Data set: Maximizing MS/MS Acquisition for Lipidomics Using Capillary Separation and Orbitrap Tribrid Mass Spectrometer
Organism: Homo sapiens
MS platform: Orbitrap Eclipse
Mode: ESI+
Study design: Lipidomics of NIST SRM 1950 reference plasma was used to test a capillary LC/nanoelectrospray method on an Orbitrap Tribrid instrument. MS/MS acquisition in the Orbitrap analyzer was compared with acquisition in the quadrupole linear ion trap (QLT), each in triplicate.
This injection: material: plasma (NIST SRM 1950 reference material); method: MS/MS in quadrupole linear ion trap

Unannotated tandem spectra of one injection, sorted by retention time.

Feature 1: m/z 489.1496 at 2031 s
<mz>105.0540 419.0530 411.0600 377.1770 123.0420 119.0460 400.9060 167.0601 471.4590 74.0350 149.0430 471.1300 94.9911 376.7920</mz>
<intensity>100 56 43 37 33 27 26 17 14 13 12 10 10 9</intensity>

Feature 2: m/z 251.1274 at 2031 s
<mz>58.9551 148.9991 99.0151 95.0310 233.0880 56.9950 153.0430 120.0900 80.9810 117.0730 195.1030 205.0060 69.0211</mz>
<intensity>100 25 21 15 12 9 8 6 4 4 4 4 3</intensity>

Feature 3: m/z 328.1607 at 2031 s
<mz>221.0390 239.0170 225.0460 98.9400 71.0500 56.9021 91.0140 72.9930 154.1001 234.1270 85.1190 227.0650 310.1320 123.0580</mz>
<intensity>100 100 37 22 14 10 9 8 8 7 7 7 6 6</intensity>

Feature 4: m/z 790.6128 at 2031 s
<mz>314.2680 184.0641 774.3110 184.9921 186.1651 732.4620 608.4510 86.0980</mz>
<intensity>100 52 17 16 9 8 4 4</intensity>

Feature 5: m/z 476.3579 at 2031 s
<mz>239.0421 299.0060 225.0670 221.1080 295.0091 369.0900 166.9971 148.9971 381.3490 281.0120 313.1030 227.0011 91.0130 72.9620</mz>
<intensity>100 89 88 86 80 72 49 49 33 22 15 15 12 12</intensity>

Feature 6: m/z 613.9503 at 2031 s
<mz>465.9210 423.7910 353.8360 382.0600 507.9081 438.8690 549.9620 397.1211 522.8541 265.2340 357.0400 369.8800 368.8530 522.4821</mz>
<intensity>100 91 82 79 68 49 34 33 19 17 14 13 11 10</intensity>

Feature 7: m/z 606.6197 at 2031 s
<mz>495.2981 551.3151 439.1461 340.3470 284.1470 300.2541 383.0960 285.2250 589.5450 572.7191 267.1681 572.3250 348.3980 95.1100</mz>
<intensity>100 42 32 13 12 8 7 7 7 5 5 5 4 4</intensity>

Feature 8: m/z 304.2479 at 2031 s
<mz>111.0670 69.0280 113.0170 199.0951 98.9781 54.9290 70.9971 123.1130 57.0680 258.1230 234.1650 251.0150</mz>
<intensity>100 47 16 9 8 8 7 5 5 5 3 3</intensity>

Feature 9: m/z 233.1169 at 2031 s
<mz>56.9570 215.0940 58.9590 176.9150 205.1140 105.0471 145.0020 173.1440 159.1260 191.0560 83.0040 163.0220 121.0191 95.0780</mz>
<intensity>100 43 36 33 32 31 31 28 28 25 24 23 23 20</intensity>

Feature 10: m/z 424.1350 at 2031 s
<mz>99.0920 353.9720 351.8941 239.0961 343.0771 133.0660 101.9660 55.0120 123.0270 89.0170 301.1240 381.4171 68.9860 84.8810</mz>
<intensity>100 15 11 9 8 7 6 6 6 5 5 5 5 5</intensity>

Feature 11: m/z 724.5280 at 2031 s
<mz>612.5130 361.3190 600.4111 146.9440 668.5010 665.4771 541.5930 203.1770 80.9890 517.6060 611.2670 121.0801 83.0090 184.1261</mz>
<intensity>100 100 94 79 71 55 32 32 27 27 21 20 18 18</intensity>

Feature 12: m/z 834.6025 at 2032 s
<mz>184.0051 651.5281 86.1141 775.6700</mz>
<intensity>100 11 6 4</intensity>
